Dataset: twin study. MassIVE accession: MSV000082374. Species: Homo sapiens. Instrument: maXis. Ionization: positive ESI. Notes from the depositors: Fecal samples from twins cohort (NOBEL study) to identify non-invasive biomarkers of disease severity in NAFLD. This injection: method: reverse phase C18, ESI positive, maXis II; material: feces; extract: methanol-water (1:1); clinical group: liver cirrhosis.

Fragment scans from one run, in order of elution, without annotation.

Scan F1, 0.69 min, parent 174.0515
{"mzs": [85.0613, 102.0943, 114.0896, 128.0745, 147.0285, 151.0303, 152.0641, 156.1372, 156.9707, 157.1231, 157.1424, 174.0498],
 "intensities": [101, 85, 73, 67, 70, 85, 58, 1000, 49, 52, 55, 351]}

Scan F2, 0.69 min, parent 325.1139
{"mzs": [110.0677, 130.0879, 138.1046, 165.0167, 165.0963, 172.0856, 173.1522, 174.0171, 174.0500, 175.0529, 175.1001, 192.0639, 202.0917, 209.0654, 230.0992, 246.1661, 268.1052, 268.1581, 289.9674, 305.9461, 306.1355, 323.1425],
 "intensities": [87, 65, 65, 90, 68, 77, 84, 77, 1000, 192, 74, 77, 96, 71, 90, 102, 77, 84, 68, 68, 71, 71]}

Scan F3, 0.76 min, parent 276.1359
{"mzs": [81.0667, 98.0942, 100.1101, 129.1018, 145.0605, 149.0633, 157.0979, 158.0644, 164.0695, 176.1339, 184.0536, 186.0481, 188.1212, 203.0865, 211.9822, 213.1048, 231.0624, 233.0602, 234.0514, 236.0237, 250.1072, 276.1365],
 "intensities": [140, 161, 672, 328, 124, 204, 333, 167, 129, 140, 339, 140, 151, 145, 140, 140, 194, 188, 156, 140, 172, 1000]}

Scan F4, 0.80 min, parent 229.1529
{"mzs": [86.0965, 87.0976, 103.0587, 116.0693, 118.0945, 124.0610, 136.0577, 140.0648, 146.9540, 169.0453, 172.9958, 182.1228, 184.1052, 185.0632, 185.1491, 186.0840, 187.9164, 196.0657, 207.0398, 211.0636, 211.1377, 229.1537],
 "intensities": [634, 38, 48, 1000, 36, 49, 49, 41, 46, 48, 56, 41, 53, 56, 41, 76, 51, 57, 41, 41, 48, 550]}

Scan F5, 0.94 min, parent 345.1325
{"mzs": [86.0938, 102.0845, 115.0816, 121.0741, 130.0674, 132.0417, 136.0744, 145.0743, 163.0781, 194.0658, 199.1110, 214.1300, 228.0867, 234.1409, 257.0994, 260.1870, 268.1020, 283.1668, 284.1174, 311.2845, 327.1178, 345.1285],
 "intensities": [133, 108, 87, 81, 108, 146, 139, 87, 158, 105, 96, 81, 84, 90, 121, 84, 93, 87, 164, 87, 146, 1000]}

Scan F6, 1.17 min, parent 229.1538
{"mzs": [84.9583, 85.0340, 85.9344, 86.0936, 87.0954, 116.0678, 118.9491, 133.1093, 138.0906, 156.9725, 181.9524, 183.0966, 186.9514, 197.2189, 211.1025, 212.0798, 229.1564],
 "intensities": [93, 106, 53, 234, 145, 1000, 106, 79, 70, 66, 84, 123, 75, 57, 93, 88, 749]}

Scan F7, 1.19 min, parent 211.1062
{"mzs": [84.0745, 101.0605, 103.0517, 120.0820, 122.0210, 122.0955, 139.1228, 140.0424, 148.0876, 150.0860, 150.1124, 152.0336, 166.0878, 167.1186, 175.0970, 176.0703, 192.0230, 193.0896, 193.1284, 194.0807, 195.1204, 211.1073],
 "intensities": [46, 49, 41, 56, 63, 117, 76, 37, 39, 72, 42, 121, 44, 244, 45, 52, 38, 45, 46, 128, 39, 1000]}

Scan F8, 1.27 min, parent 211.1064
{"mzs": [80.0470, 81.0320, 120.0785, 122.0939, 139.1189, 140.0327, 140.1233, 148.0848, 152.0305, 167.1178, 168.0822, 175.0924, 188.1030, 194.0804, 195.0799, 211.1047],
 "intensities": [130, 82, 303, 199, 563, 82, 91, 208, 424, 372, 104, 82, 100, 169, 74, 1000]}

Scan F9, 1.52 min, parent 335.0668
{"mzs": [79.0521, 84.0436, 111.1180, 135.0255, 159.1118, 206.0241, 218.0584, 245.0943, 247.0491, 248.0596, 248.9364, 271.0321, 276.0281, 316.0833, 316.1434, 316.1825, 317.1299, 319.1573, 327.1749, 331.2134, 333.1575, 335.0671],
 "intensities": [53, 53, 57, 47, 47, 92, 53, 49, 53, 53, 53, 49, 68, 53, 53, 72, 66, 68, 62, 94, 64, 1000]}

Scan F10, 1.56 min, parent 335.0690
{"mzs": [97.0200, 98.0496, 113.0690, 116.0846, 131.0777, 143.1214, 204.0117, 205.0973, 227.0320, 245.0968, 247.1107, 250.0376, 254.0741, 269.9460, 277.1668, 293.0708, 303.1440, 305.0468, 315.1428, 316.1414, 324.8409, 335.0669],
 "intensities": [38, 46, 56, 37, 42, 43, 43, 38, 59, 61, 55, 38, 43, 47, 39, 53, 38, 39, 50, 61, 66, 1000]}

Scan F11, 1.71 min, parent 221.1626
{"mzs": [86.0963, 91.0530, 97.0069, 108.0710, 118.0846, 124.0237, 160.0825, 204.1446, 217.9633, 218.0048, 221.1646],
 "intensities": [170, 209, 89, 131, 85, 71, 39, 92, 103, 113, 1000]}

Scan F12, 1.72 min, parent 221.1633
{"mzs": [86.0923, 130.0764, 160.0873, 165.0216, 174.1456, 183.1116, 189.1305, 193.0074, 194.0276, 204.1395, 205.1243, 205.1508, 221.1656],
 "intensities": [257, 79, 66, 64, 74, 84, 43, 36, 74, 318, 89, 84, 1000]}

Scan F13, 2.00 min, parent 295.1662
{"mzs": [84.0432, 86.0943, 91.0524, 107.0840, 119.0513, 120.0692, 130.0926, 136.0733, 137.0791, 138.0822, 161.0851, 175.1261, 177.0984, 193.1430, 204.1229, 222.0686, 239.1562, 244.0669, 264.1333, 273.1268, 274.9716, 295.1679],
 "intensities": [89, 112, 219, 104, 167, 119, 97, 1000, 138, 97, 82, 86, 93, 86, 82, 112, 82, 104, 167, 108, 82, 729]}

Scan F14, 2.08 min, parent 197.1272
{"mzs": [86.0943, 114.0616, 130.0267, 133.9736, 136.0729, 136.1108, 150.9687, 152.1004, 153.1392, 163.1486, 166.0917, 169.0807, 173.9841, 174.0082, 175.0456, 178.1235, 179.0276, 197.1264],
 "intensities": [175, 82, 123, 126, 78, 877, 78, 123, 1000, 67, 97, 48, 123, 63, 100, 104, 100, 112]}

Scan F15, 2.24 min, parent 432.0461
{"mzs": [86.0947, 116.0676, 142.0690, 159.0788, 171.9708, 173.9709, 183.9699, 205.0618, 228.1277, 256.0114, 258.0074, 266.1147, 270.0087, 280.0107, 298.0208, 300.0234, 303.9942, 316.1627, 381.1356, 382.1566, 403.8494, 429.1472],
 "intensities": [219, 155, 130, 122, 166, 252, 342, 119, 119, 1000, 489, 126, 169, 291, 345, 295, 112, 126, 130, 144, 112, 122]}

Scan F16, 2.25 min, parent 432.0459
{"mzs": [129.0980, 151.0148, 158.0826, 171.9691, 200.0502, 203.1417, 237.0946, 242.9930, 255.9810, 256.0149, 258.0117, 268.0109, 298.0211, 298.0447, 300.0206, 321.0302, 341.6992, 359.1574, 382.6915, 414.0358, 425.1354, 432.0473],
 "intensities": [109, 249, 112, 153, 109, 134, 118, 103, 100, 991, 639, 150, 255, 125, 146, 174, 128, 103, 115, 165, 112, 1000]}

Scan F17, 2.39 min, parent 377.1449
{"mzs": [91.0521, 99.0428, 101.0672, 116.0688, 119.0717, 120.0787, 131.0620, 146.0677, 165.0594, 170.0684, 172.0879, 186.1228, 195.1102, 200.1340, 218.0933, 218.1346, 227.0924, 243.0834, 243.1116, 250.0824, 356.8277, 377.1492],
 "intensities": [115, 140, 105, 220, 99, 245, 124, 140, 162, 156, 268, 140, 140, 166, 185, 153, 105, 252, 118, 102, 127, 1000]}

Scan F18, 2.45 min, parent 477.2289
{"mzs": [84.0786, 86.0960, 116.0682, 127.0859, 129.1004, 134.0314, 138.0568, 158.0844, 171.0800, 173.1146, 182.0761, 187.1408, 198.0894, 250.1602, 331.1342, 332.1312, 339.1662, 425.1407, 431.2847, 459.2968, 475.2986, 477.2293],
 "intensities": [212, 74, 97, 88, 111, 65, 94, 74, 69, 73, 67, 69, 71, 65, 65, 69, 65, 71, 78, 82, 139, 1000]}

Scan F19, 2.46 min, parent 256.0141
{"mzs": [123.9927, 151.0149, 156.9599, 158.9744, 160.9703, 165.0207, 166.0271, 171.9681, 172.9658, 173.9679, 173.9846, 183.9684, 185.9699, 186.9825, 188.9794, 210.9815, 212.9776, 213.9766, 220.0365, 256.0141],
 "intensities": [5, 8, 12, 14, 7, 6, 15, 8, 11, 9, 6, 12, 8, 14, 8, 22, 10, 7, 6, 1000]}

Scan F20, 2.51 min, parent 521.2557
{"mzs": [84.0803, 110.0700, 115.0383, 118.0514, 122.0584, 124.0726, 133.0913, 159.0906, 187.1093, 193.1152, 204.0810, 220.0579, 222.0716, 245.1028, 283.0898, 303.6837, 326.2034, 367.1329, 391.6819, 510.3310, 518.2650, 521.2561],
 "intensities": [93, 62, 35, 35, 34, 35, 43, 54, 36, 43, 41, 45, 41, 44, 36, 37, 65, 36, 38, 45, 38, 1000]}

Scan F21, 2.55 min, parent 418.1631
{"mzs": [85.0242, 86.0941, 115.0516, 116.0599, 117.0626, 132.0813, 133.0879, 151.0310, 153.0269, 168.0567, 169.0587, 170.0547, 171.0559, 186.0672, 188.0618, 210.0683, 242.1341, 326.0820, 362.1003, 363.1041, 364.0934, 418.1634],
 "intensities": [44, 32, 161, 89, 30, 30, 35, 119, 37, 1000, 104, 246, 28, 217, 54, 48, 49, 35, 245, 43, 60, 443]}

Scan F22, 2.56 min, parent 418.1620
{"mzs": [115.0518, 125.0156, 132.1043, 133.0893, 151.0322, 168.0561, 169.0580, 170.0531, 171.0532, 186.0661, 187.1041, 188.0650, 215.1358, 224.1186, 242.1292, 244.1264, 326.0787, 362.1009, 363.1022, 364.0954, 416.2018, 418.1626],
 "intensities": [23, 15, 19, 17, 16, 644, 33, 179, 19, 212, 18, 51, 16, 16, 62, 14, 29, 375, 63, 109, 16, 1000]}

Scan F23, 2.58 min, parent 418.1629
{"mzs": [115.0475, 116.0651, 131.0287, 132.0738, 133.0813, 134.0775, 136.0758, 151.0310, 168.0558, 169.0595, 170.0540, 186.0690, 188.0682, 204.1003, 220.0524, 224.1119, 253.0518, 270.1900, 347.1482, 362.1017, 363.1045, 418.1629],
 "intensities": [74, 142, 60, 72, 84, 55, 82, 129, 1000, 79, 312, 137, 59, 60, 53, 57, 70, 51, 50, 488, 106, 602]}

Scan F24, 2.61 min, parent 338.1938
{"mzs": [78.0412, 83.0443, 84.0513, 89.0598, 120.0829, 124.0471, 130.0714, 133.0838, 134.0493, 141.0890, 143.1113, 145.0098, 165.0639, 166.0826, 177.1143, 185.0478, 191.0290, 196.0832, 233.0754, 251.0932, 292.1175, 327.2435],
 "intensities": [500, 681, 651, 788, 833, 485, 485, 1000, 637, 515, 803, 485, 530, 651, 560, 545, 621, 833, 606, 666, 606, 530]}

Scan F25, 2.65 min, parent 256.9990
{"mzs": [132.9590, 138.0077, 146.1152, 152.0127, 155.0909, 159.9707, 164.0968, 170.9652, 171.9727, 172.9653, 175.9819, 185.1643, 186.9818, 188.9809, 194.0363, 211.9778, 213.9733, 229.0049, 230.0107, 231.0010, 238.0987, 256.9985],
 "intensities": [9, 7, 9, 17, 6, 18, 7, 9, 18, 16, 11, 7, 48, 14, 9, 22, 10, 122, 7, 67, 7, 1000]}

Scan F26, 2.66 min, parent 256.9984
{"mzs": [86.0949, 123.0767, 123.9956, 132.9584, 146.1145, 152.0140, 160.1328, 168.0566, 172.9758, 174.9640, 185.1638, 186.9789, 211.9746, 217.1356, 226.1276, 229.0014, 230.0125, 230.9988, 240.1190, 250.8261, 251.8050, 256.9977],
 "intensities": [47, 12, 13, 8, 31, 34, 123, 22, 14, 10, 20, 30, 14, 8, 14, 127, 11, 27, 11, 8, 11, 1000]}

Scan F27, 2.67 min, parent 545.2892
{"mzs": [83.0462, 87.0422, 89.0584, 95.0464, 111.0442, 133.0847, 155.0708, 177.1115, 189.0415, 199.0953, 207.0521, 243.1219, 251.0777, 261.1319, 277.0954, 287.1474, 393.2110, 437.2340, 542.2776, 542.7801, 543.2792, 545.2863],
 "intensities": [35, 92, 508, 36, 42, 393, 64, 149, 31, 60, 55, 48, 47, 34, 43, 53, 35, 47, 332, 171, 88, 1000]}

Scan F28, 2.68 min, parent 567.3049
{"mzs": [87.0417, 89.0583, 95.0460, 111.0423, 113.0606, 133.0838, 177.1102, 199.0970, 217.1040, 243.1232, 261.1292, 287.1487, 305.1573, 327.2015, 331.1713, 339.1726, 411.2226, 437.2348, 564.2886, 564.7908, 565.2927, 567.2999],
 "intensities": [209, 427, 46, 73, 41, 392, 148, 67, 44, 52, 82, 80, 70, 60, 45, 47, 44, 74, 430, 203, 119, 1000]}

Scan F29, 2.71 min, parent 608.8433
{"mzs": [87.0419, 89.0584, 107.0669, 111.0445, 133.0847, 175.0965, 177.1111, 195.1212, 199.0945, 207.0541, 243.1217, 251.0796, 261.1313, 277.0989, 283.1729, 287.1475, 305.1569, 343.1649, 393.2059, 437.2357, 463.2556, 481.2612],
 "intensities": [214, 1000, 73, 70, 798, 71, 262, 73, 73, 98, 74, 108, 77, 80, 87, 119, 79, 119, 92, 76, 74, 68]}

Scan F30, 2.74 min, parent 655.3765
{"mzs": [87.0428, 89.0585, 95.0477, 99.0430, 113.0573, 133.0843, 134.0914, 137.0584, 155.0711, 177.1115, 195.1219, 199.0952, 207.0539, 243.1214, 287.1469, 327.2018, 331.1736, 375.2014, 525.2831, 652.3422, 652.8465, 653.3438],
 "intensities": [252, 1000, 77, 51, 55, 712, 51, 66, 68, 279, 65, 72, 58, 111, 75, 72, 56, 53, 60, 463, 276, 129]}

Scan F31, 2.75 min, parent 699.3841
{"mzs": [87.0417, 89.0584, 95.0473, 111.0428, 133.0849, 177.1121, 243.1204, 251.0793, 261.1311, 331.1716, 349.1825, 375.1977, 393.2108, 437.2390, 481.2604, 525.2915, 674.3540, 696.3712, 696.8734, 697.3726, 697.8713, 699.3798],
 "intensities": [79, 584, 48, 62, 478, 150, 48, 44, 51, 45, 64, 52, 58, 63, 65, 65, 42, 436, 275, 87, 46, 1000]}

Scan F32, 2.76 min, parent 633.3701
{"mzs": [86.0951, 87.0418, 89.0602, 120.0809, 132.0726, 133.0843, 148.0791, 155.0480, 155.0658, 175.0941, 177.1128, 195.1200, 239.1552, 243.1246, 283.1758, 284.1389, 319.1616, 327.1984, 455.2545, 630.3346, 630.8007, 631.3274],
 "intensities": [103, 96, 1000, 121, 84, 837, 102, 75, 126, 77, 186, 138, 75, 180, 172, 82, 257, 117, 119, 186, 102, 88]}

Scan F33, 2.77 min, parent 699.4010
{"mzs": [87.0420, 89.0579, 107.0678, 133.0840, 134.0872, 155.0693, 177.1118, 207.0545, 243.1246, 251.0779, 287.1461, 327.1990, 371.2236, 393.2082, 437.2364, 481.2610, 569.3156, 674.3561, 696.3689, 696.8709, 697.3676, 697.8783],
 "intensities": [186, 1000, 82, 761, 73, 77, 296, 101, 94, 120, 73, 77, 79, 89, 108, 151, 96, 78, 484, 478, 128, 99]}

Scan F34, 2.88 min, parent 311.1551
{"mzs": [109.0433, 110.0477, 116.0478, 140.0482, 166.0632, 208.0533, 220.0686, 221.0630, 222.0706, 227.0739, 234.0699, 235.0839, 240.0809, 242.0966, 245.0659, 246.0697, 247.0783, 260.0884, 262.1020, 263.1073, 293.1444, 311.1557],
 "intensities": [1000, 109, 193, 116, 121, 76, 104, 211, 84, 174, 330, 73, 70, 63, 87, 210, 351, 93, 668, 146, 168, 760]}

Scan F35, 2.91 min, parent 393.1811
{"mzs": [100.0743, 101.0801, 154.0672, 166.0850, 167.0712, 168.0767, 179.0715, 180.0805, 183.0699, 184.0741, 191.0742, 192.0773, 192.1029, 193.0831, 194.0966, 196.0725, 196.1152, 204.0820, 210.1117, 222.0908, 283.1415, 393.1806],
 "intensities": [124, 39, 28, 66, 48, 40, 28, 28, 77, 111, 28, 39, 61, 29, 94, 77, 29, 36, 164, 206, 29, 1000]}

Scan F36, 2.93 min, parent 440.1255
{"mzs": [81.0392, 123.0823, 124.0769, 171.9702, 172.9736, 183.1215, 183.9710, 187.9861, 190.0619, 221.0697, 256.0152, 257.0186, 258.0074, 272.0952, 284.0056, 333.2247, 336.6751, 391.1964, 422.1158, 423.2818, 424.1052, 440.1278],
 "intensities": [55, 45, 57, 45, 45, 45, 71, 48, 47, 48, 611, 48, 128, 51, 48, 45, 56, 49, 108, 59, 70, 1000]}

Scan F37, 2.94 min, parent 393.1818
{"mzs": [100.0721, 108.0418, 137.0580, 155.0692, 166.0848, 183.0670, 188.0718, 194.0983, 194.1165, 198.0873, 202.1029, 210.1115, 237.1622, 251.1680, 264.0522, 271.1410, 282.1125, 341.2226, 355.2580, 377.3145, 391.6604, 393.1824],
 "intensities": [159, 115, 182, 123, 353, 155, 167, 155, 194, 167, 151, 234, 135, 119, 131, 151, 119, 135, 266, 123, 242, 1000]}

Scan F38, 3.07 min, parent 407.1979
{"mzs": [92.0606, 129.0727, 138.1003, 145.1003, 157.0998, 167.0653, 171.1132, 183.0640, 190.0751, 194.0854, 207.1080, 209.1325, 211.1422, 222.1095, 274.1438, 283.1481, 306.6835, 314.2261, 335.2378, 352.8484, 353.2461, 407.1939],
 "intensities": [114, 90, 114, 124, 107, 110, 124, 181, 90, 110, 120, 87, 110, 90, 110, 161, 117, 100, 134, 110, 90, 1000]}

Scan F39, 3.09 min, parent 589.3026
{"mzs": [211.1213, 273.1342, 299.1403, 301.1556, 303.1389, 316.1435, 318.1577, 330.1579, 332.1762, 333.1852, 334.1845, 346.1908, 347.1946, 348.2077, 349.2128, 405.2052, 406.2101, 421.2354, 464.2166, 465.2241, 466.2260, 589.3052],
 "intensities": [80, 69, 147, 143, 94, 119, 142, 77, 176, 483, 106, 1000, 207, 322, 71, 124, 293, 94, 686, 436, 154, 914]}

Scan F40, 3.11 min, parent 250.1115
{"mzs": [134.0457, 134.0565, 137.0586, 138.0159, 140.0296, 152.0567, 159.0449, 161.0547, 162.1092, 165.0250, 167.0229, 178.0159, 181.0721, 182.0497, 183.0511, 194.0475, 217.1236, 233.0857, 248.2513, 250.1142],
 "intensities": [163, 145, 155, 53, 61, 66, 59, 48, 69, 56, 33, 84, 28, 896, 137, 176, 53, 36, 33, 1000]}

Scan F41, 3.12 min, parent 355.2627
{"mzs": [94.0375, 105.0687, 107.0864, 121.0660, 121.0946, 131.0876, 133.1012, 136.1224, 144.0915, 151.0757, 157.0835, 163.1551, 167.1067, 175.1454, 199.1499, 201.1580, 255.2021, 273.1999, 274.1269, 336.2658, 353.2407, 355.2653],
 "intensities": [82, 77, 153, 98, 84, 91, 137, 103, 79, 84, 82, 77, 77, 156, 106, 139, 79, 120, 79, 79, 94, 1000]}

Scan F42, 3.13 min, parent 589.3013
{"mzs": [86.0949, 255.1406, 265.1357, 290.1665, 303.1345, 314.1349, 317.1435, 318.1581, 331.1682, 332.1734, 333.1805, 343.1650, 346.1911, 347.1949, 348.2067, 393.1935, 405.1993, 406.2086, 464.2179, 465.2249, 466.2350, 589.3027],
 "intensities": [124, 192, 177, 124, 134, 149, 139, 154, 127, 244, 187, 206, 938, 194, 226, 134, 229, 353, 791, 617, 129, 1000]}

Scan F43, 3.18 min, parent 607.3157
{"mzs": [148.0772, 166.0879, 184.0983, 212.1230, 213.1019, 240.1225, 273.1604, 275.1501, 291.1701, 299.1372, 300.1236, 301.1554, 302.1509, 340.1443, 357.1549, 358.1523, 452.2224, 453.2171, 462.2057, 480.2169, 481.2311, 484.2633],
 "intensities": [777, 856, 162, 249, 174, 189, 136, 140, 1000, 487, 162, 815, 132, 158, 294, 136, 208, 147, 132, 528, 219, 174]}

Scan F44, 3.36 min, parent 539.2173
{"mzs": [81.0680, 99.0434, 142.0252, 180.0748, 192.0738, 193.0816, 195.0835, 207.0927, 225.0990, 235.1005, 236.0978, 237.1140, 305.1258, 323.1384, 333.1434, 405.1539, 449.1748, 493.2008, 503.2080, 521.2104, 522.2110, 539.2175],
 "intensities": [257, 1000, 214, 383, 442, 261, 198, 360, 310, 518, 495, 274, 248, 518, 188, 380, 195, 261, 201, 386, 248, 208]}

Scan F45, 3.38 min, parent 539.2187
{"mzs": [99.0411, 165.0703, 166.0739, 171.0672, 179.0838, 190.0653, 192.0794, 207.0894, 225.1034, 235.0987, 237.1190, 247.1198, 253.1060, 305.1285, 323.1423, 324.1382, 333.1303, 393.1739, 405.1559, 493.1962, 521.2064, 539.2123],
 "intensities": [646, 303, 211, 224, 208, 269, 252, 551, 228, 1000, 350, 208, 364, 326, 758, 201, 292, 208, 432, 289, 694, 310]}

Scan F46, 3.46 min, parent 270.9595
{"mzs": [85.0252, 135.1185, 137.0435, 165.0782, 166.9584, 167.0852, 173.0611, 177.0571, 178.9987, 179.9704, 188.9306, 202.0822, 210.0882, 217.0226, 219.9388, 221.0698, 235.0329, 243.1306, 246.9505, 247.9448, 261.1388, 270.9611],
 "intensities": [95, 80, 95, 102, 284, 87, 69, 127, 62, 98, 65, 62, 120, 98, 138, 156, 95, 175, 182, 84, 87, 1000]}

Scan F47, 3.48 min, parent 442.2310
{"mzs": [145.0627, 152.0607, 153.0688, 163.0519, 178.0767, 179.0704, 180.0813, 190.0680, 191.0693, 192.0728, 205.0802, 206.0795, 207.0889, 207.1323, 208.0944, 209.0961, 235.0965, 236.1006, 267.1045, 363.1575, 423.2163, 442.2295],
 "intensities": [296, 310, 270, 643, 526, 331, 529, 325, 728, 349, 320, 534, 1000, 228, 955, 262, 862, 751, 220, 323, 222, 458]}

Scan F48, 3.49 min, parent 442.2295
{"mzs": [99.0422, 115.0575, 119.0869, 123.0800, 131.0825, 149.0953, 159.0825, 180.0811, 191.0684, 192.0763, 195.0786, 205.0868, 206.0821, 207.0873, 208.0891, 211.0752, 214.1284, 221.1300, 223.1487, 235.1034, 236.1011, 281.1186],
 "intensities": [714, 706, 504, 462, 546, 471, 554, 571, 832, 471, 538, 622, 731, 630, 563, 420, 471, 420, 588, 605, 1000, 748]}

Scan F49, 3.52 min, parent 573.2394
{"mzs": [109.0491, 237.1013, 238.1026, 247.0942, 253.0867, 266.0970, 292.0765, 294.1288, 306.1242, 307.1385, 308.1437, 309.1509, 402.1913, 422.1476, 436.1920, 437.1945, 438.2061, 439.2116, 443.1751, 531.1861, 555.2247, 573.2415],
 "intensities": [68, 77, 95, 54, 52, 86, 135, 339, 51, 52, 412, 68, 63, 137, 156, 55, 1000, 383, 66, 82, 67, 889]}

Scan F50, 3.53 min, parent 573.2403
{"mzs": [204.0855, 209.0781, 236.0847, 237.0916, 274.1074, 276.1189, 278.1300, 290.1309, 292.0768, 292.1556, 294.1311, 308.1429, 316.0967, 436.1892, 437.1917, 438.2060, 439.2104, 443.1757, 464.1815, 531.1979, 570.2312, 573.2415],
 "intensities": [43, 54, 59, 88, 48, 46, 63, 133, 111, 50, 61, 198, 37, 85, 56, 748, 185, 68, 93, 94, 58, 1000]}

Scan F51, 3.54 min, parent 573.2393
{"mzs": [97.0273, 222.0821, 246.0839, 248.0837, 250.0928, 262.1016, 274.0970, 276.1172, 278.1252, 288.1130, 290.1332, 292.0752, 292.1465, 301.1171, 304.1182, 314.1306, 316.1168, 317.1535, 402.1910, 438.2114, 439.2120, 573.2396],
 "intensities": [141, 121, 110, 124, 192, 161, 144, 130, 127, 172, 437, 146, 121, 110, 177, 110, 155, 138, 104, 420, 107, 1000]}

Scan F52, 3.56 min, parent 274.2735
{"mzs": [88.0758, 106.0873, 123.1150, 149.1336, 160.1204, 185.0504, 194.1209, 213.1430, 222.0663, 231.0895, 231.1994, 244.8532, 250.9481, 253.1416, 253.7861, 255.1406, 255.2041, 256.2591, 262.1560, 274.2743],
 "intensities": [118, 38, 20, 33, 27, 29, 36, 62, 33, 24, 34, 16, 27, 52, 23, 57, 33, 80, 68, 1000]}

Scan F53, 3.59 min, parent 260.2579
{"mzs": [83.0825, 92.9835, 95.0970, 125.1458, 145.0145, 177.1161, 198.2263, 212.2328, 213.2424, 224.2393, 225.2358, 237.1716, 241.1805, 241.2680, 242.2483, 243.1093, 243.2498, 245.1474, 246.1764, 253.0944, 254.1458, 260.2592],
 "intensities": [27, 18, 21, 24, 20, 19, 21, 27, 25, 34, 19, 23, 25, 23, 827, 21, 135, 36, 23, 25, 20, 1000]}

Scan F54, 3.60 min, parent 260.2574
{"mzs": [81.0687, 83.0871, 85.0298, 107.0853, 169.1100, 187.1456, 198.2135, 209.1096, 212.2380, 213.2224, 214.0876, 219.1374, 224.2341, 227.1261, 237.1793, 242.1972, 242.2486, 243.2489, 248.8902, 250.1295, 251.1199, 260.2590],
 "intensities": [33, 27, 24, 23, 30, 54, 23, 36, 47, 25, 32, 23, 55, 23, 24, 33, 1000, 102, 30, 36, 31, 584]}

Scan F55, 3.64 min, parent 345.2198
{"mzs": [84.0803, 123.0771, 146.0600, 146.0789, 147.0453, 162.9955, 171.0551, 172.0386, 183.0856, 186.0940, 205.0591, 206.0695, 207.0775, 219.0773, 228.1508, 284.2046, 285.1945, 286.2054, 289.1194, 293.2586, 328.1608, 345.2202],
 "intensities": [32, 33, 60, 31, 49, 32, 31, 87, 49, 43, 101, 98, 87, 83, 40, 77, 165, 32, 34, 32, 40, 1000]}

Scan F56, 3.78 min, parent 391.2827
{"mzs": [93.0657, 97.0632, 105.0674, 109.1019, 147.1185, 215.1775, 245.1518, 247.1712, 297.2420, 309.2616, 327.2682, 328.2668, 337.2512, 355.2618, 356.2659, 371.2561, 373.2738, 374.2739, 375.2827, 387.3558, 389.2734, 391.2842],
 "intensities": [68, 71, 70, 59, 101, 116, 68, 69, 59, 123, 205, 128, 252, 1000, 248, 100, 926, 254, 65, 72, 144, 601]}

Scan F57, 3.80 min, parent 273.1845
{"mzs": [82.0820, 83.0833, 85.0287, 85.1079, 129.0691, 147.1190, 162.1121, 200.1253, 219.2016, 224.2381, 225.2398, 230.1320, 236.2370, 237.1362, 245.1084, 252.1616, 254.1861, 254.2489, 255.2538, 256.2592, 258.1738, 273.1833],
 "intensities": [28, 46, 51, 32, 36, 28, 61, 42, 40, 31, 51, 33, 36, 30, 28, 30, 29, 1000, 175, 27, 41, 100]}

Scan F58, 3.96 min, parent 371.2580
{"mzs": [85.0261, 104.0450, 119.0832, 131.0862, 147.1154, 156.0968, 157.0980, 169.1058, 182.0946, 187.1472, 193.1996, 199.1428, 211.1534, 258.1600, 295.2046, 307.2495, 325.2550, 326.2583, 335.2477, 353.2487, 354.2535, 371.2583],
 "intensities": [200, 141, 263, 254, 688, 166, 171, 219, 146, 151, 166, 298, 161, 146, 176, 156, 863, 473, 307, 254, 244, 1000]}

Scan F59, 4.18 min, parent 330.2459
{"mzs": [95.0884, 107.0835, 109.0988, 110.1022, 133.1025, 137.1319, 139.1100, 165.1249, 193.1594, 193.1938, 194.1979, 217.1921, 218.1968, 235.2016, 236.2053, 285.1865, 310.7697, 313.2191, 314.2215, 315.2267, 325.2014, 330.2472],
 "intensities": [47, 43, 88, 45, 45, 45, 34, 41, 42, 469, 67, 181, 59, 155, 35, 38, 43, 1000, 205, 47, 33, 182]}

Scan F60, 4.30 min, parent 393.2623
{"mzs": [79.0530, 105.0703, 117.0723, 121.1019, 147.1176, 155.0596, 162.0023, 181.1684, 184.0786, 240.0719, 247.9333, 281.1582, 308.2090, 313.0273, 330.1339, 369.1897, 385.1362, 393.2611],
 "intensities": [50, 38, 36, 36, 79, 52, 50, 77, 48, 40, 38, 27, 29, 31, 27, 31, 44, 1000]}

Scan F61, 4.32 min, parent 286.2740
{"mzs": [96.0877, 137.1418, 175.0835, 179.1819, 198.0956, 200.0885, 223.1269, 234.1381, 238.2511, 240.2644, 254.1515, 255.1494, 256.2602, 257.2692, 260.1582, 263.1568, 264.1214, 268.2653, 270.2744, 271.2856, 276.1682, 286.2752],
 "intensities": [24, 23, 23, 23, 26, 24, 23, 27, 23, 68, 24, 39, 101, 24, 32, 34, 22, 141, 78, 33, 27, 1000]}

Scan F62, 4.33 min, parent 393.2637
{"mzs": [91.0600, 93.0663, 94.0736, 135.0656, 161.1359, 175.1513, 213.1311, 214.1744, 284.8967, 286.1539, 287.9438, 306.6983, 327.2870, 332.1718, 357.2743, 393.2595],
 "intensities": [60, 45, 60, 45, 120, 90, 52, 85, 57, 73, 70, 70, 57, 30, 33, 1000]}

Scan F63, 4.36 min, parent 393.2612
{"mzs": [115.0529, 132.0648, 143.1073, 155.0693, 168.0792, 199.1413, 263.1602, 265.1264, 311.2172, 319.2241, 329.7088, 337.1945, 355.2977, 391.2509, 391.2955, 391.3286, 393.2616],
 "intensities": [44, 63, 72, 61, 61, 80, 74, 55, 72, 61, 74, 44, 50, 58, 33, 91, 1000]}
